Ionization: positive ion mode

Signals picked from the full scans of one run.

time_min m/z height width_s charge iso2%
7.42 127.042 1.3e1 3 - -
7.43 111.985 2.4e1 8 - -
7.43 139.996 1.7e1 8 - -
7.44 100.511 1.5e1 18 - -
7.45 158.005 3.2e1 10 - -
7.45 112.959 1.8e1 9 - -
7.47 154.996 1.3e1 4 - -
7.48 159.969 1.5e1 3 - -
7.50 141.964 3.4e1 13 - -
7.51 147.122 4.3e1 6 - -
7.51 143.963 1.4e1 8 - -
7.51 467.287 1.4e1 7 - -
7.51 211.138 1.2e1 2 - -
7.52 130.011 1.6e1 7 - -
7.52 171.999 1.3e1 9 - -
7.53 323.088 4.1e1 4 1 -
7.57 613.314 2.0e1 6 - -
7.57 139.994 1.4e1 7 - -
7.57 100.510 1.3e1 12 - -
7.59 213.152 5.7e1 5 - -
7.59 177.134 4.6e1 3 - -
7.59 267.073 3.7e1 4 - -
7.59 367.159 2.8e1 3 - -
7.59 507.380 2.6e1 5 - -
7.59 683.485 2.5e1 4 - -
7.59 387.174 5.8e1 6 - -
7.59 718.411 4.1e1 4 - -
7.59 712.417 2.1e1 4 - -
7.59 167.144 2.0e1 3 - -
7.59 169.979 1.5e1 4 - -
7.59 880.290 1.4e1 3 - -
7.60 685.450 3.7e1 5 - -
7.60 507.371 2.9e1 3 - -
7.60 348.281 2.6e1 5 - -
7.60 154.993 1.8e1 10 - -
7.60 1100.577 1.5e1 3 - -
7.61 376.311 5.0e1 5 1 -
7.61 719.417 4.5e1 3 - -
7.61 159.120 4.4e1 5 - -
7.61 308.096 2.6e1 5 - -
7.62 141.962 2.8e1 5 - -
7.62 253.076 2.0e1 6 - -
7.63 186.963 4.3e1 2 - -
7.63 362.294 3.8e1 3 - -
7.63 388.180 1.3e1 4 - -
7.64 171.994 1.3e1 4 - -
7.64 156.971 1.2e1 5 - -
7.66 141.965 3.2e1 8 - -
7.66 599.323 1.3e1 5 - -
7.67 598.328 2.6e1 5 - -
7.67 110.020 2.3e1 8 - -
7.67 467.278 2.0e1 4 - -
7.68 237.154 3.0e1 5 - -
7.68 267.120 2.8e1 5 - -
7.68 750.311 1.8e1 4 - -
7.69 121.102 1.9e1 5 - -
7.70 453.279 4.5e1 4 - -
7.70 119.089 4.1e1 5 - -
7.70 135.121 3.1e1 6 - -
7.70 105.072 2.5e1 4 - -
7.70 752.320 2.1e1 4 - -
7.70 309.112 1.7e1 5 - -
7.70 137.101 1.2e1 4 - -
7.71 137.135 3.0e1 5 - -
7.71 749.310 2.2e1 3 - -
7.72 453.284 4.4e1 4 - -
7.75 154.999 1.8e1 4 - -
7.75 143.965 1.4e1 6 - -
7.75 102.020 1.2e1 2 - -
7.75 115.967 1.8e1 5 - -
7.76 186.961 5.0e1 11 - -
7.77 145.937 1.6e1 8 - -
7.78 112.960 1.9e1 8 - -
7.78 241.893 1.4e1 5 - -
7.79 449.272 1.4e1 3 - -
7.81 182.981 1.4e1 4 - -
7.81 258.894 1.2e1 5 - -
7.81 111.986 2.5e1 8 - -
7.82 141.964 4.3e1 8 - -
7.84 143.963 1.2e1 4 - -
7.84 117.939 1.1e1 4 - -
7.87 169.981 1.9e1 20 - -
7.88 158.006 3.1e1 3 - -
7.88 115.967 2.2e1 11 - -
7.88 117.935 1.1e1 4 - -
7.89 100.511 2.1e1 16 - -
7.89 114.976 1.3e1 6 - -
7.90 156.967 1.8e1 4 - -
7.90 154.993 1.4e1 4 - -
7.91 112.965 1.6e1 4 - -
7.91 111.521 1.3e1 20 - -
7.92 467.279 1.6e1 8 - -
7.92 258.242 1.2e1 5 - -
7.93 602.367 2.3e1 3 - -
7.93 114.971 1.2e1 3 - -
7.94 513.284 3.0e1 5 - -
7.95 531.298 5.5e1 6 1 -
7.95 257.232 4.1e1 5 - -
7.95 607.319 3.6e1 3 1 -
7.95 283.246 3.5e1 5 - -
7.96 639.247 5.3e1 6 - -
7.97 547.301 2.4e1 4 - -
7.97 682.275 2.1e1 4 - -
7.97 110.023 2.4e1 5 - -
7.97 551.323 2.1e1 3 - -
7.98 640.239 1.7e1 5 - -
7.99 485.297 2.0e1 6 - -
8.00 100.508 1.3e1 3 - -
8.01 111.524 1.4e1 9 - -
8.02 186.962 5.4e1 39 - -
8.02 114.971 1.3e1 7 - -
8.03 241.887 1.9e1 4 - -
8.03 102.017 1.7e1 2 - -
8.04 141.967 3.6e1 7 - -
8.04 114.971 1.3e1 7 - -
8.05 117.967 1.2e1 10 - -
8.05 199.998 1.2e1 5 - -
8.06 110.020 2.7e1 27 - -
8.08 156.971 1.7e1 4 - -
8.09 158.010 2.6e1 4 - -
8.14 111.987 3.2e1 8 - -
8.15 112.017 3.8e1 27 - -
8.15 149.026 1.6e1 2 - -
8.16 241.894 1.7e1 8 - -
8.16 171.999 1.7e1 9 - -
8.17 159.970 1.8e1 9 - -
8.18 130.014 1.5e1 8 - -
8.19 158.007 3.0e1 8 - -
8.20 154.998 1.8e1 6 - -
8.24 182.984 1.2e1 5 - -
8.25 115.965 1.7e1 5 - -
8.25 102.015 1.1e1 11 - -
8.27 186.959 4.5e1 5 - -
8.31 139.990 2.2e1 7 - -
8.33 158.008 2.4e1 7 - -
8.34 112.959 1.4e1 11 - -
8.34 193.162 1.3e1 3 - -
8.35 111.985 2.3e1 6 - -
8.35 169.979 1.5e1 7 - -
8.37 111.522 1.4e1 9 - -
8.37 184.989 1.3e1 5 - -
8.39 130.013 1.3e1 5 - -
8.43 299.243 1.2e1 4 - -
8.46 547.300 1.3e1 7 - -
8.46 158.006 2.7e1 17 - -
8.48 110.021 2.8e1 15 - -
8.48 497.315 1.9e1 8 - -
8.48 112.959 1.6e1 5 - -
8.52 1461.426 1.2e1 4 - -
8.54 139.990 2.7e1 10 - -
8.54 100.510 1.7e1 22 - -
8.55 111.986 2.6e1 25 - -
8.55 143.965 1.6e1 19 - -
8.56 169.984 1.8e1 7 - -
8.56 111.518 1.7e1 9 - -
8.57 467.282 1.5e1 10 - -
8.57 258.894 1.4e1 8 - -
8.63 114.972 1.1e1 6 - -
8.63 186.959 4.9e1 5 - -
8.64 128.953 5.4e1 4 - -
8.64 100.511 2.1e1 11 - -
8.65 169.985 1.5e1 7 - -
8.66 265.111 1.9e1 5 - -
8.67 182.983 1.8e1 3 - -
8.67 130.013 1.8e1 11 - -
8.68 156.976 2.0e1 5 - -
8.68 117.941 1.1e1 4 - -
8.68 186.965 4.8e1 2 - -
8.71 241.897 1.7e1 9 - -
8.72 112.958 1.4e1 6 - -
8.72 112.518 1.2e1 6 - -
8.74 141.964 4.8e1 29 - -
8.75 158.008 2.6e1 6 - -
8.75 113.019 1.6e1 6 - -
8.76 145.936 1.7e1 15 - -
8.77 112.961 1.9e1 23 - -
8.77 111.523 1.1e1 6 - -
8.78 154.997 1.8e1 4 - -
8.79 102.014 1.2e1 6 - -
8.81 115.969 1.9e1 9 - -
8.81 114.976 1.3e1 13 - -
8.82 467.277 1.3e1 4 - -
8.83 241.892 1.4e1 7 - -
8.84 159.965 1.3e1 3 - -
8.85 171.995 1.1e1 9 - -
8.87 110.021 3.0e1 5 - -
8.87 169.979 1.8e1 4 - -
8.90 186.960 4.7e1 8 - -
8.90 141.962 3.9e1 10 - -
8.90 115.968 2.2e1 5 - -
8.96 111.985 2.9e1 5 - -
8.97 130.970 5.4e1 51 - -
8.99 158.007 2.2e1 11 - -
9.01 169.981 2.5e1 5 - -
9.01 114.976 1.2e1 5 - -
9.01 115.969 1.9e1 5 - -
9.02 186.964 5.0e1 17 - -
9.02 143.962 1.4e1 3 - -
9.03 279.236 2.0e1 7 - -
9.03 159.969 1.2e1 9 - -
9.04 102.018 1.1e1 4 - -
9.06 143.966 1.5e1 3 - -
9.06 112.964 1.3e1 4 - -
9.07 184.993 1.8e1 4 - -
9.08 419.236 3.3e1 2 - -
9.10 281.110 3.2e1 3 - -
9.10 486.104 3.2e1 5 - -
9.11 475.257 2.4e1 5 - -
9.12 147.071 1.5e1 5 - -
9.12 790.383 4.6e1 5 1 -
9.12 425.143 4.2e1 4 - -
9.12 281.107 3.6e1 4 - -
9.12 405.211 3.4e1 3 - -
9.12 102.095 1.2e1 5 - -
9.13 466.228 5.0e1 7 - -
9.13 488.268 2.3e1 5 - -
9.14 158.005 2.3e1 8 - -
9.15 337.273 1.3e1 4 - -
9.17 449.273 1.4e1 11 - -
9.18 288.292 2.8e1 5 - -
9.18 391.290 1.8e1 5 - -
9.18 115.966 1.5e1 7 - -
9.18 169.978 1.2e1 4 - -
9.18 111.989 2.5e1 6 - -
9.19 467.274 1.1e1 4 - -
9.23 130.011 1.3e1 8 - -
9.24 277.189 2.0e1 5 - -
9.27 186.960 4.3e1 13 - -
9.27 115.966 2.4e1 10 - -
9.28 143.963 2.0e1 13 - -
9.29 111.986 2.1e1 14 - -
9.32 139.992 2.5e1 18 - -
9.34 143.968 2.2e1 6 - -
9.34 184.986 1.6e1 7 - -
9.34 417.236 1.3e1 4 - -
9.34 169.982 1.3e1 8 - -
9.37 171.997 1.4e1 14 - -
9.38 141.960 3.0e1 5 - -
9.39 117.965 1.2e1 4 - -
9.41 154.993 2.0e1 9 - -
9.43 186.962 4.7e1 19 - -
9.44 130.013 1.5e1 8 - -
9.47 158.008 3.0e1 27 - -
9.49 156.972 1.3e1 7 - -
9.49 114.973 1.2e1 8 - -
9.50 241.890 1.7e1 4 - -
9.51 139.992 2.2e1 11 - -
9.52 141.961 3.9e1 4 - -
9.52 115.969 2.0e1 30 - -
9.52 145.938 1.4e1 5 - -
9.54 111.986 2.1e1 6 - -
9.55 110.020 3.3e1 70 - -
9.55 169.983 1.4e1 7 - -
9.56 169.978 1.7e1 8 - -
9.57 141.964 4.0e1 14 - -
9.59 112.960 1.2e1 4 - -
9.60 143.969 1.7e1 4 - -
9.61 186.964 4.4e1 6 - -
9.61 143.963 1.3e1 7 - -
9.63 158.009 2.5e1 9 - -
9.63 159.974 1.6e1 8 - -
9.64 241.889 1.9e1 5 - -
9.64 141.001 1.4e1 4 - -
9.65 171.997 1.6e1 6 - -
9.67 130.007 1.3e1 5 - -
9.69 186.960 3.9e1 4 - -
9.72 1179.877 1.1e1 4 - -
9.73 154.992 2.0e1 11 - -
9.76 1191.137 1.1e1 5 2 -
9.77 1179.130 1.5e1 3 - -
9.77 154.990 1.5e1 6 - -
9.77 101.075 1.2e1 5 - -
9.78 171.998 1.3e1 4 - -
9.78 1179.381 1.9e1 10 2 -
9.78 1179.650 1.6e1 7 - -
9.78 944.114 1.5e1 6 - -
9.78 953.703 1.2e1 8 - -
9.79 139.993 2.6e1 12 - -
9.79 944.307 1.3e1 7 - -
9.80 158.012 1.7e1 5 - -
9.80 943.901 1.3e1 9 - -
9.81 953.300 1.9e1 9 - -
9.82 130.970 4.3e1 19 - -
9.83 169.985 1.8e1 5 - -
9.83 141.965 3.7e1 3 - -
9.83 953.502 1.5e1 5 - -
9.87 183.085 3.7e1 7 - -
9.88 110.020 3.3e1 34 - -
9.88 139.990 2.8e1 9 - -
9.89 111.987 2.5e1 15 - -
9.89 169.978 1.4e1 4 - -
9.90 158.009 2.2e1 6 - -
9.90 140.999 1.4e1 3 - -
9.91 182.992 1.3e1 5 - -
9.94 143.962 2.0e1 5 - -
9.95 112.963 1.4e1 21 - -
9.96 143.966 1.9e1 6 - -
9.96 156.969 1.2e1 5 - -
9.98 139.994 2.7e1 6 - -
9.98 387.199 1.8e1 4 - -
9.99 111.522 2.0e1 34 - -
9.99 112.519 1.4e1 10 - -
10.00 128.955 4.4e1 9 - -
10.00 241.887 1.8e1 3 - -
10.00 111.986 2.0e1 4 - -
10.05 169.983 1.8e1 10 - -
10.06 143.969 1.8e1 5 - -
10.06 154.996 1.4e1 6 - -
10.08 111.986 2.0e1 11 - -
10.08 241.891 1.3e1 3 - -
10.09 415.214 5.2e1 6 - -
10.09 446.255 2.5e1 3 - -
10.10 130.970 4.1e1 30 - -
10.11 113.018 1.5e1 6 - -
10.11 130.012 1.3e1 17 - -
10.11 169.985 1.1e1 5 - -
10.17 337.236 3.9e1 7 - -
10.17 141.000 1.4e1 4 - -
10.17 112.520 1.2e1 12 - -
10.18 135.117 1.4e1 4 - -
10.21 241.888 1.8e1 10 - -
10.21 169.981 1.3e1 8 - -
10.22 113.966 5.4e1 37 - -
10.22 186.965 4.3e1 5 - -
10.22 128.955 4.2e1 38 - -
10.22 139.993 3.0e1 18 - -
10.23 115.968 2.7e1 10 - -
10.24 100.509 2.5e1 30 - -
10.25 143.965 2.2e1 5 - -
10.26 141.962 3.8e1 8 - -
10.27 115.965 1.8e1 3 - -
10.27 112.961 1.3e1 9 - -
10.28 346.301 5.0e1 11 - -
10.28 360.318 4.3e1 13 - -
10.28 381.260 2.8e1 2 - -
10.28 135.118 1.8e1 6 - -
10.28 297.238 1.4e1 4 - -
10.28 361.315 1.4e1 4 - -
10.29 337.245 3.9e1 7 - -
10.29 191.182 1.9e1 8 - -
10.29 704.828 1.6e1 7 - -
10.30 191.187 1.6e1 5 - -
10.31 376.316 1.2e1 4 - -
10.31 262.231 1.1e1 5 - -
10.32 335.260 5.1e1 3 - -
10.32 677.391 4.1e1 5 - -
10.32 111.983 2.3e1 10 - -
10.32 705.842 1.6e1 6 - -
10.33 261.224 5.6e1 5 - -
10.33 186.962 4.4e1 5 - -
10.33 366.147 4.1e1 7 - -
10.33 660.378 3.8e1 6 1 -
10.33 158.009 2.3e1 9 - -
10.33 159.971 1.2e1 4 - -
10.33 701.356 3.6e1 5 1 -
10.33 704.329 2.5e1 3 - -
10.34 368.152 3.7e1 7 2 -
10.34 705.332 3.2e1 3 - -
10.34 575.271 1.4e1 3 - -
10.34 615.306 1.2e1 4 - -
10.35 569.245 2.0e1 5 - -
10.36 111.521 2.1e1 15 - -
10.37 141.965 3.7e1 11 - -
10.37 145.936 1.3e1 5 - -
10.38 141.962 3.3e1 5 - -
10.38 115.970 1.4e1 4 - -
10.39 390.328 5.0e1 6 - -
10.39 405.348 2.0e1 7 - -
10.40 381.266 3.6e1 9 - -
10.40 151.096 1.3e1 4 - -
10.41 154.994 1.9e1 8 - -
10.42 186.963 4.1e1 24 - -
10.42 404.340 3.8e1 4 - -
10.46 478.291 1.5e1 5 - -
10.46 241.889 1.2e1 7 - -
10.48 618.242 1.2e1 4 - -
10.49 452.242 2.5e1 5 - -
10.49 172.001 1.1e1 10 - -
10.50 492.278 3.6e1 6 - -
10.51 111.983 1.7e1 8 - -
10.54 143.962 2.1e1 10 - -
10.56 368.643 1.2e1 6 - -
10.56 155.000 1.2e1 5 - -
10.57 367.643 1.8e1 4 - -
10.58 701.347 2.6e1 6 - -
10.59 261.225 5.5e1 8 - -
10.59 515.328 2.6e1 6 - -
10.59 659.375 2.1e1 7 - -
10.60 704.326 1.2e1 6 2 -
10.60 368.146 2.0e1 4 - -
10.60 705.849 1.4e1 4 - -
10.60 130.010 1.3e1 4 - -
10.61 695.411 4.9e1 6 - -
10.61 139.993 2.6e1 6 - -
10.61 705.339 2.4e1 6 - -
10.61 677.367 1.8e1 3 - -
10.62 497.322 2.9e1 6 - -
10.62 368.154 2.3e1 5 - -
10.62 241.886 1.3e1 5 - -
10.63 700.366 4.6e1 5 - -
